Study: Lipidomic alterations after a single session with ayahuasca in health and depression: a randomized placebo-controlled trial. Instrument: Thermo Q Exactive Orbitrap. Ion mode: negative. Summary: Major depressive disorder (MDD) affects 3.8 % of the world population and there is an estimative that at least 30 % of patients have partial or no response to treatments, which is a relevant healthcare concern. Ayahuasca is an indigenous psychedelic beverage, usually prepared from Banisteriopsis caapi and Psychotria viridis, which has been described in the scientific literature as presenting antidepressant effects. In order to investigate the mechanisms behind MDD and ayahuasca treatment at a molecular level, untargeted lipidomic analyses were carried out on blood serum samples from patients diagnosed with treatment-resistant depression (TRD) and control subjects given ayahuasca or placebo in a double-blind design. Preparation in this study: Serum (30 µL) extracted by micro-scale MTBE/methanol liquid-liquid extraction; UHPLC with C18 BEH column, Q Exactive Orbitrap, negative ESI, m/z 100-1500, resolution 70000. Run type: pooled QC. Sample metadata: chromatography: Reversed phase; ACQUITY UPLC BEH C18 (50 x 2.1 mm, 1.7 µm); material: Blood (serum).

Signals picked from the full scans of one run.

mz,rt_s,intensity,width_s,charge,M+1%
286.9508,337,9.1e4,29,-,-
660.3488,337,7.7e4,6,-,-
406.9362,338,1.1e5,13,-,-
146.9608,339,1.4e5,4,-,-
431.2287,339,7.8e4,11,-,-
283.1916,339,7.3e4,10,-,-
217.0898,339,1.4e5,20,-,-
352.9487,339,9.3e4,10,-,-
183.0047,339,8.5e4,8,-,-
259.1552,339,7.6e4,24,-,-
358.9513,339,7.5e4,10,-,-
522.2387,340,8.5e4,45,-,-
155.1077,341,9.6e4,25,-,-
122.0329,341,7.8e4,12,-,-
223.7984,341,7.5e4,17,-,-
217.1080,342,1.1e5,34,-,-
396.1460,342,8.5e4,12,-,-
817.5782,342,8.0e4,15,-,-
415.3065,342,1.1e5,10,-,-
375.2934,342,1.0e5,39,-,-
290.9059,343,9.6e4,27,-,-
216.9877,344,1.3e5,9,-,-
173.1182,344,1.1e5,65,-,-
241.1445,344,9.3e4,136,-,-
146.9183,344,8.4e4,32,-,-
479.3225,344,8.2e4,5,-,-
547.3116,344,8.1e4,17,-,-
689.5574,345,1.4e5,8,1,42
253.1444,345,8.7e4,10,-,-
357.1919,345,8.5e4,37,-,-
169.0170,345,8.0e4,14,-,-
421.2991,346,1.3e5,6,-,-
425.2757,346,1.0e5,4,-,-
391.3159,346,9.6e4,48,-,-
255.9606,346,8.3e4,17,-,-
343.1761,346,8.1e4,24,-,-
229.0446,346,7.3e4,19,-,-
447.2710,347,1.1e5,7,-,-
523.2561,347,1.1e5,9,-,-
140.9735,347,1.1e5,12,-,-
239.1287,347,9.6e4,51,-,-
333.1554,347,8.4e4,6,-,-
375.1660,347,7.6e4,15,-,-
301.1655,347,7.5e4,19,-,-
445.2435,347,7.4e4,25,-,-
141.0113,347,3.0e5,12,-,-
327.1805,347,1.3e5,23,-,-
141.0625,347,1.2e5,8,-,-
237.9505,347,1.0e5,62,-,-
225.1134,347,9.5e4,14,-,-
360.1925,347,9.2e4,5,-,-
218.9633,347,9.1e4,38,-,-
230.9345,347,8.4e4,15,-,-
216.9888,348,1.3e5,5,-,-
401.2181,348,1.1e5,10,-,-
227.1290,349,1.1e5,95,-,-
257.1031,350,9.3e4,41,-,-
216.9924,350,3.5e5,206,-,-
221.0666,350,2.9e5,7,-,-
146.9597,350,1.7e5,28,-,-
131.0350,350,9.2e4,4,-,-
175.0975,351,8.8e4,21,-,-
224.0232,351,8.5e4,44,-,-
341.1963,351,7.5e4,9,-,-
149.0606,351,7.5e4,7,-,-
141.0118,352,2.7e5,7,-,-
457.9983,352,9.4e4,31,-,-
403.1969,352,8.5e4,30,-,-
298.2468,352,8.0e4,11,-,-
361.1866,352,7.5e4,28,-,-
434.9320,353,1.3e5,20,-,-
111.0200,353,8.1e4,10,-,-
492.2470,353,8.1e4,11,-,-
171.0663,353,7.8e4,45,-,-
396.1460,353,8.9e4,12,-,-
213.1136,353,8.4e4,9,-,-
131.0614,353,8.4e4,12,-,-
149.0095,353,7.2e4,12,-,-
373.8974,354,2.9e5,20,-,-
433.9552,354,1.2e5,36,-,-
253.1443,354,7.4e4,15,-,-
129.0194,354,7.4e4,10,-,-
257.2394,355,1.1e5,15,-,-
336.8938,355,1.0e5,41,-,-
424.8562,355,9.2e4,23,-,-
229.1078,355,8.0e4,13,-,-
274.9621,355,7.6e4,13,-,-
182.9887,356,8.8e4,8,-,-
451.8751,356,8.2e4,26,-,-
141.0248,356,1.0e5,5,-,-
285.1347,356,7.4e4,9,-,-
431.2281,358,8.1e4,21,-,-
469.8851,358,1.8e5,42,-,-
183.0047,358,8.8e4,15,-,-
517.0031,358,7.8e4,14,-,-
241.1806,359,1.2e5,7,-,-
219.9991,359,1.1e5,10,-,-
239.1288,359,9.6e4,40,-,-
165.0408,359,9.0e4,15,-,-
189.9795,359,7.7e4,19,-,-
217.0139,360,3.4e5,17,-,-
415.3065,360,1.4e5,10,-,-
140.9721,360,1.4e5,34,-,-
171.0200,360,1.2e5,25,-,-
176.9809,360,9.3e4,99,-,-
298.1566,360,8.8e4,14,-,-
136.8630,360,8.4e4,21,-,-
345.1554,360,8.0e4,28,-,-
513.3035,360,7.6e4,8,-,-
141.0223,361,2.6e5,40,-,-
217.0902,361,1.4e5,6,-,-
406.9362,361,1.0e5,20,-,-
300.0807,361,9.8e4,21,-,-
479.3226,361,7.3e4,4,-,-
408.8695,361,9.9e4,59,-,-
347.8782,361,9.8e4,70,-,-
188.9717,361,7.7e4,3,-,-
216.9944,362,3.2e5,45,-,-
217.0180,362,1.2e5,10,-,-
233.9785,362,7.8e4,9,-,-
309.2801,363,2.1e5,7,-,-
216.9168,363,1.5e5,44,-,-
465.2797,363,1.2e5,23,-,-
385.9705,364,1.3e5,65,-,-
283.1916,364,7.7e4,22,-,-
230.0280,364,1.0e5,139,-,-
229.1442,364,1.0e5,22,-,-
300.2627,364,7.9e4,27,-,-
223.7984,364,7.3e4,12,-,-
423.3842,365,9.9e4,74,-,-
547.3110,365,9.7e4,12,-,-
285.2074,365,8.4e4,23,-,-
169.0169,365,8.3e4,11,-,-
269.0132,366,1.3e5,9,-,-
183.0331,366,7.6e4,10,-,-
243.9531,367,1.4e5,12,-,-
465.3350,367,1.3e5,9,-,-
410.1624,367,9.2e4,21,-,-
187.1340,367,9.4e4,40,-,-
524.9827,367,7.9e4,8,-,-
469.3117,367,7.3e4,11,-,-
141.0111,368,2.5e5,18,-,-
159.1026,368,1.1e5,199,-,-
480.3095,368,1.0e5,7,-,-
153.0920,368,8.0e4,11,-,-
689.5578,369,1.2e5,5,-,-
614.9843,369,1.2e5,22,-,-
255.9605,369,7.6e4,25,-,-
141.0122,369,2.0e5,7,-,-
122.0328,369,8.7e4,28,-,-
149.0607,369,7.5e4,34,-,-
414.8724,369,7.4e4,5,-,-
286.9508,370,9.1e4,18,-,-
233.9786,370,8.6e4,21,-,-
329.1605,371,9.0e4,98,-,-
225.1133,371,8.8e4,9,-,-
547.2960,371,7.9e4,8,-,-
217.0170,372,1.2e5,7,-,-
123.0564,372,7.7e4,11,-,-
217.0139,372,3.4e5,24,-,-
125.9000,372,1.1e5,33,-,-
378.9849,372,1.1e5,74,-,-
604.3619,372,9.8e4,10,-,-
428.9150,372,9.2e4,31,-,-
125.0431,372,8.9e4,43,-,-
173.0454,372,7.5e4,31,-,-
389.1819,373,8.8e4,22,-,-
435.8609,373,7.6e4,10,-,-
141.0245,375,9.5e4,12,-,-
412.8738,375,8.8e4,77,-,-
216.9196,375,1.4e5,8,-,-
161.0456,375,8.4e4,7,-,-
189.0073,375,7.3e4,24,-,-
216.9888,376,1.5e5,7,-,-
112.0016,376,7.4e4,8,-,-
508.3561,376,7.3e4,6,-,-
141.0626,377,1.2e5,29,-,-
257.1031,377,8.9e4,49,-,-
568.2262,377,8.2e4,7,-,-
113.0608,378,1.0e5,128,-,-
375.2934,378,9.1e4,79,-,-
290.9060,378,8.9e4,5,-,-
249.1496,378,8.8e4,79,-,-
336.9519,378,8.0e4,48,-,-
140.9862,378,7.4e4,39,-,-
136.8630,378,7.3e4,9,-,-
127.0764,378,7.5e4,27,-,-
146.9599,379,1.7e5,32,-,-
364.9280,379,1.1e5,128,-,-
157.0355,379,7.5e4,23,-,-
403.3068,380,1.7e5,7,-,-
465.3350,380,1.2e5,11,-,-
469.3103,380,7.6e4,4,-,-
415.2333,380,7.4e4,29,-,-
369.3010,381,9.6e4,101,-,-
285.2071,381,8.6e4,36,-,-
404.3096,381,7.7e4,4,-,-
216.9887,382,1.4e5,6,-,-
457.9984,382,1.1e5,37,-,-
255.1238,382,8.5e4,21,-,-
